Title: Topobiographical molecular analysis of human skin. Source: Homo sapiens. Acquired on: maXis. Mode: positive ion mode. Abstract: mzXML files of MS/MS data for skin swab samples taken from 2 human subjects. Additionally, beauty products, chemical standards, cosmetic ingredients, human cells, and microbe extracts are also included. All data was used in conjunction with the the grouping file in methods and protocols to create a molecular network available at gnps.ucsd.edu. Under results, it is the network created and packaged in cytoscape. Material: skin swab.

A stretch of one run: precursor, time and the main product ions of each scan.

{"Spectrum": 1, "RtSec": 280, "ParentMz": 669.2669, "ms2": [[669.2759,999],[353.1944,250],[169.0993,205],[131.0866,127],[145.0981,113],[221.1544,110],[107.0842,94],[203.1126,94],[435.2284,89],[316.1889,86],[361.7043,83],[461.2727,83],[264.1671,81],[315.2068,81]]}

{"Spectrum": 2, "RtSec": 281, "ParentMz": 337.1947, "ms2": [[337.1982,999],[335.2198,688],[335.1847,273],[105.0685,251],[221.1575,191],[105.0347,169],[139.1107,142],[321.2468,142],[149.0657,136],[234.1298,136],[107.0863,131],[146.9951,131],[166.9497,131],[282.1518,131]]}

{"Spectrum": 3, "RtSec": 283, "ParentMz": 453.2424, "ms2": [[453.2452,999],[227.1267,143],[451.2685,112],[167.0343,92],[436.2867,92],[155.1056,88],[224.1507,88],[121.1019,85],[177.1607,85],[261.1107,85],[326.1435,85],[451.2288,85],[97.0982,82],[99.0326,82]]}

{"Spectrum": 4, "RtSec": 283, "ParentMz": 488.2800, "ms2": [[453.2481,999],[227.1264,792],[245.1369,519],[454.2448,460],[107.0832,140],[228.1281,133],[210.1211,121],[261.1119,121],[246.1396,117],[455.2562,117],[472.3377,117],[277.1745,109],[467.3355,109],[201.1283,105]]}

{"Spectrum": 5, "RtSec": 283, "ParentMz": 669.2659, "ms2": [[669.2714,999],[323.1868,107],[289.2954,97],[91.0527,94],[149.0607,92],[169.1003,84],[288.2888,84],[129.0679,74],[325.1891,74],[365.1456,74],[329.2639,71],[354.2263,71],[549.2311,71],[388.7035,69]]}

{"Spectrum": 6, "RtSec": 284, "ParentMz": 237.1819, "ms2": [[163.0746,999],[105.0323,335],[151.1100,274],[127.1142,126],[221.1602,105],[151.0406,98],[128.1164,86],[133.0999,86],[153.0435,83],[185.0882,83],[195.0480,83],[176.1222,77],[197.1165,77],[164.0855,74]]}

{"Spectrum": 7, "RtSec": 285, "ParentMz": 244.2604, "ms2": [[244.2630,999],[211.1314,89],[155.0708,77],[210.0686,74],[149.0536,72],[237.0931,72],[125.0989,69],[145.0827,69],[200.1429,64],[126.1015,61],[153.0849,61],[184.1268,61],[187.1281,61],[209.1238,61]]}

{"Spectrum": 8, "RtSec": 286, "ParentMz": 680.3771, "ms2": [[365.1328,999],[337.1037,290],[366.1387,177],[645.3442,169],[628.3478,117],[367.1475,113],[475.2534,99],[663.3600,89],[680.3814,84],[581.3232,78],[323.1790,74],[109.1016,68],[677.3549,68],[533.0175,66]]}

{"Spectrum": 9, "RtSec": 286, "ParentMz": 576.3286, "ms2": [[337.1041,999],[261.1105,522],[365.1341,481],[366.1411,259],[338.1083,244],[262.1088,195],[439.2698,161],[521.3530,158],[125.0936,154],[227.1260,143],[263.1149,139],[245.1375,135],[171.0986,131],[219.1369,131]]}

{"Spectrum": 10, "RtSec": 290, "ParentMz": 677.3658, "ms2": [[365.1336,999],[335.2191,400],[337.1034,367],[336.2231,219],[661.3366,143],[366.1382,117],[121.0997,102],[163.0758,100],[315.1187,98],[105.0347,93],[227.1239,88],[675.3716,86],[149.0939,79],[475.2530,79]]}

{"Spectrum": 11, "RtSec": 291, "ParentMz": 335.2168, "ms2": [[335.2166,999],[333.2026,522],[150.0600,353],[149.0582,274],[155.1098,196],[247.1213,196],[223.0968,183],[318.9593,183],[247.1995,176],[259.1245,176],[105.0334,170],[135.1166,170],[151.0675,170],[198.0835,170]]}

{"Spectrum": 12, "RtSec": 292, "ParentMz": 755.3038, "ms2": [[755.3085,999],[609.2672,74],[652.3846,71],[753.4095,71],[253.1609,62],[395.1775,62],[335.1559,56],[117.0660,55],[293.1810,53],[121.0996,52],[168.0884,52],[575.2401,52],[535.4063,50],[623.9741,50]]}
